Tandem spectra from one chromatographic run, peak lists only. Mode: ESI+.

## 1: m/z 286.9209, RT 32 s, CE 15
<110.9605, 68> | <111.8899, 66> | <128.9720, 42> | <139.9240, 42> | <140.9172, 91> | <154.8926, 49> | <155.9821, 48> | <178.9536, 48> | <179.9573, 59> | <184.9083, 100> | <184.9648, 49> | <188.9272, 40> | <202.9160, 77> | <205.9415, 38> | <221.8779, 44> | <228.9027, 52> | <230.9134, 53> | <270.8923, 58>

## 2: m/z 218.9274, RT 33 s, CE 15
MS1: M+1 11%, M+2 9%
<108.9577, 47> | <108.9616, 88> | <109.9595, 28> | <109.9629, 54> | <110.9604, 33> | <128.0607, 49> | <128.9114, 41> | <140.9176, 43> | <140.9570, 30> | <141.9214, 57> | <144.9068, 37> | <154.9683, 100> | <175.8769, 30> | <183.9627, 44> | <184.9594, 27> | <200.9743, 49> | <201.9709, 38> | <204.0815, 27>

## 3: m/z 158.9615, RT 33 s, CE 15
<101.0193, 28> | <110.0737, 44> | <112.9206, 82> | <116.9446, 38> | <140.9128, 100> | <140.9189, 85> | <154.9874, 44>

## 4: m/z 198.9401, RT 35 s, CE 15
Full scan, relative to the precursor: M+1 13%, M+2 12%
<108.9627, 37> | <112.9229, 100> | <114.9580, 20> | <136.9781, 13> | <140.9170, 99> | <141.9440, 20> | <142.9455, 19> | <143.0310, 20> | <143.8594, 15> | <147.9416, 26> | <148.1773, 16> | <149.0407, 14> | <154.0473, 11> | <158.9264, 29> | <163.0515, 15> | <164.0066, 20> | <171.8999, 14> | <186.8783, 14>

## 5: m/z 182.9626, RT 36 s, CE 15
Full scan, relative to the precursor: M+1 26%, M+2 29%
<101.0195, 54> | <103.0154, 24> | <110.0087, 21> | <116.9320, 44> | <125.9405, 33> | <126.9637, 100> | <126.9714, 63> | <127.9768, 27> | <156.9087, 31> | <168.0695, 36> | <178.0968, 20>

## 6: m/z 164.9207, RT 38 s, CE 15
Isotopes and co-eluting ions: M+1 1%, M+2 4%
<106.9524, 67> | <109.9340, 44> | <111.9642, 52> | <114.0226, 61> | <115.1162, 41> | <117.0837, 46> | <118.1396, 44> | <119.9008, 100> | <121.0930, 43> | <125.0329, 37> | <131.9812, 37> | <145.8203, 59> | <151.9819, 43> | <154.1723, 39> | <161.1420, 44> | <161.9986, 85> | <162.9036, 63> | <164.9174, 48>

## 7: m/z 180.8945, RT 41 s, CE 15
<104.1096, 58> | <110.0578, 100> | <166.0854, 45>

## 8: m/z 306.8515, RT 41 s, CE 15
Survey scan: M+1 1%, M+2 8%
<117.0494, 10> | <118.9204, 8> | <136.0488, 100> | <136.9334, 11> | <137.0527, 14> | <152.0122, 13> | <154.0121, 10> | <164.9287, 10> | <176.0363, 11> | <180.9093, 9> | <186.9109, 18> | <191.0428, 22> | <198.0526, 13> | <226.0109, 21> | <229.1243, 21> | <231.9842, 10> | <264.8569, 7> | <291.1606, 20>

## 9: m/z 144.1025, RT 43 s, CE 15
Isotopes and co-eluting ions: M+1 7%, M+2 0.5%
<102.0549, 2> | <144.1022, 100>

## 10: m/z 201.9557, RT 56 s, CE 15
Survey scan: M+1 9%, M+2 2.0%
<100.0781, 62> | <102.9432, 83> | <120.9541, 100> | <124.0779, 80> | <129.0794, 48> | <135.0550, 48> | <140.1060, 43> | <140.1199, 40> | <140.9540, 48> | <142.0623, 58> | <144.9732, 85>

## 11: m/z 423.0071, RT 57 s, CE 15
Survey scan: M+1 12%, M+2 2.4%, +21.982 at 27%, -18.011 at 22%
<100.0224, 6> | <106.9807, 13> | <124.9903, 100> | <136.0753, 7> | <142.0325, 19> | <146.9878, 6> | <150.9730, 18> | <168.9799, 7> | <169.0192, 7> | <170.0966, 10> | <186.9917, 7> | <206.9879, 6> | <231.0847, 7> | <233.0516, 7> | <234.0119, 9> | <234.9672, 6> | <309.6775, 7> | <363.1223, 9>

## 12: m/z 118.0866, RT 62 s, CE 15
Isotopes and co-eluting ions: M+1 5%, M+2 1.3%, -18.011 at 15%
<107.0748, 100>

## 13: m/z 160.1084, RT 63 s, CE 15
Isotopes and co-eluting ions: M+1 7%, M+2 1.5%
<100.0755, 100> | <101.0593, 36> | <101.0773, 8> | <101.9816, 10> | <107.0584, 9> | <110.9541, 13> | <112.8709, 14> | <115.0542, 9> | <116.0512, 23> | <123.9125, 6> | <130.0582, 19> | <139.1595, 20> | <141.0142, 7> | <146.0715, 14> | <149.1501, 8> | <160.1099, 67>

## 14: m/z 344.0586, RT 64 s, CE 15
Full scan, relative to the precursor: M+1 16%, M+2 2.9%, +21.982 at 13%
<113.9490, 24> | <136.0685, 25> | <136.9303, 29> | <137.9502, 24> | <152.0322, 100> | <153.1044, 43> | <172.0463, 22> | <177.0954, 24> | <183.9456, 26> | <188.9514, 25> | <190.0315, 24> | <190.0480, 21> | <196.0258, 22> | <197.0523, 34> | <215.0169, 92> | <269.0656, 30> | <287.9316, 34> | <344.0577, 76>

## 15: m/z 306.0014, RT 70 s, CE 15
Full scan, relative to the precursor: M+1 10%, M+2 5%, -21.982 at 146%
<114.9621, 59> | <136.9924, 57> | <140.0038, 53> | <156.9822, 37> | <158.0305, 40> | <164.9317, 35> | <173.9620, 41> | <181.0231, 100> | <181.0299, 35> | <209.8690, 48> | <209.8757, 96> | <212.8686, 75> | <227.8880, 56> | <234.0621, 34> | <262.0895, 36> | <265.8912, 36> | <268.1365, 32> | <281.1198, 63>

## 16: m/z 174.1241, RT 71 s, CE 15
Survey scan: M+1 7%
<112.1518, 7> | <114.8511, 21> | <118.9226, 6> | <123.9391, 19> | <130.1249, 21> | <132.0427, 20> | <132.0580, 6> | <135.0978, 8> | <141.8998, 8> | <152.9889, 6> | <154.9059, 6> | <162.0556, 12> | <174.1229, 100>

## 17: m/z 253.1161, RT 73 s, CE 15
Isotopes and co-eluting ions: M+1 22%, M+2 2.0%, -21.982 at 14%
<119.0356, 37> | <123.0444, 21> | <124.9880, 28> | <135.0674, 31> | <136.0625, 35> | <138.0503, 21> | <144.1015, 31> | <146.0886, 25> | <148.0644, 26> | <148.9048, 21> | <162.0786, 100> | <163.0846, 32> | <164.0795, 23> | <167.0555, 32> | <190.8548, 22> | <192.0503, 60> | <192.1047, 21> | <214.0122, 26>

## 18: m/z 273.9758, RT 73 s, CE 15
<104.0213, 100> | <110.9792, 34> | <118.9219, 36> | <122.9766, 82> | <124.0386, 35> | <125.0685, 62> | <125.9776, 31> | <152.9527, 57> | <163.9945, 65> | <167.0096, 32> | <170.1160, 60> | <174.8786, 43> | <176.9955, 55> | <182.1070, 60> | <191.9433, 68> | <192.8893, 31> | <195.9101, 60> | <244.7702, 31>

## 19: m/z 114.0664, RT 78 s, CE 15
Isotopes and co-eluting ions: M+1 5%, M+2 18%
<108.9234, 100>

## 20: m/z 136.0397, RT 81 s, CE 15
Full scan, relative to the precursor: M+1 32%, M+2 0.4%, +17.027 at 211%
<105.0467, 41> | <107.0588, 40> | <123.0266, 100> | <134.0193, 86>

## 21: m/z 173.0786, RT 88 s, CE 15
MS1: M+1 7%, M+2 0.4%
<100.9329, 51> | <101.0381, 33> | <110.0348, 26> | <112.0216, 23> | <117.0886, 56> | <120.9412, 27> | <122.9600, 49> | <123.9711, 41> | <129.0551, 100> | <130.0671, 87> | <131.9306, 24> | <132.0419, 39> | <132.0468, 91> | <136.9305, 61> | <139.0043, 27> | <146.0595, 50> | <156.2061, 33> | <171.1043, 99>

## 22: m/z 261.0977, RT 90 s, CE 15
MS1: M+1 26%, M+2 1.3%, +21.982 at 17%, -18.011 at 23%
<100.1140, 6> | <114.0358, 4> | <114.0664, 100> | <121.0297, 4> | <129.9830, 8> | <130.0253, 6> | <144.1001, 5> | <148.0410, 20> | <152.0468, 4> | <163.0733, 7> | <164.0067, 4> | <178.0372, 6> | <180.9614, 5> | <186.0595, 4> | <199.0877, 4> | <205.8419, 3> | <234.8854, 5> | <243.0681, 5>

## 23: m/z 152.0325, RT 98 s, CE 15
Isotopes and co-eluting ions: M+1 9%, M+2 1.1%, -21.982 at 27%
<110.0631, 91> | <122.0427, 85> | <135.0292, 79> | <136.0133, 100> | <136.1405, 64>

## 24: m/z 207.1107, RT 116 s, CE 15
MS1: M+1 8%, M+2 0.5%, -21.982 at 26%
<103.0542, 3> | <104.0493, 5> | <118.0664, 4> | <132.0449, 100> | <132.0673, 2> | <133.0477, 7> | <133.0525, 3> | <134.0625, 2> | <147.0925, 4> | <148.1147, 3> | <160.0401, 40> | <161.0395, 2> | <163.1234, 3> | <165.0709, 2> | <178.0497, 8> | <191.1208, 2> | <192.7829, 2> | <207.1102, 47>

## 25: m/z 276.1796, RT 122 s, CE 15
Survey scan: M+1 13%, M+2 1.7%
<103.0536, 66> | <109.0269, 23> | <114.0109, 28> | <120.0804, 61> | <121.0110, 25> | <126.0220, 28> | <128.0479, 24> | <128.0727, 26> | <135.9693, 32> | <137.0588, 42> | <144.0564, 23> | <148.9073, 23> | <160.0989, 29> | <179.1537, 24> | <201.0442, 100> | <201.0503, 30> | <231.1159, 40> | <232.1133, 41>

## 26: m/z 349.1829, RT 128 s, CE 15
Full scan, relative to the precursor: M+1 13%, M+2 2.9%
<120.0815, 1> | <174.0542, 1> | <176.0727, 1> | <349.1816, 100>

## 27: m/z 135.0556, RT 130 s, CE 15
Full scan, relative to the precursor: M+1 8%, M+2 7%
<119.0848, 100>

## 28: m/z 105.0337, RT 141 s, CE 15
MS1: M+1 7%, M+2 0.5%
<105.0327, 100> | <105.1499, 20>

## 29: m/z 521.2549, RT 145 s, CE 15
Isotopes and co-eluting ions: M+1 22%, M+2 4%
<135.0773, 1> | <345.1511, 1> | <471.7708, 1> | <510.2109, 1> | <521.2548, 100>

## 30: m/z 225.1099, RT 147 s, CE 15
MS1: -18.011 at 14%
<106.0657, 90> | <112.9901, 89> | <121.0318, 65> | <122.0991, 42> | <128.0650, 63> | <148.0823, 40> | <149.0225, 67> | <149.0271, 48> | <150.0271, 44> | <153.0332, 56> | <153.0670, 38> | <157.0749, 40> | <167.0720, 100> | <167.0770, 38> | <169.0859, 38> | <183.7926, 40> | <185.0302, 75> | <192.0824, 41>

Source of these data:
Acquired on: Waters SYNAPT G2-S
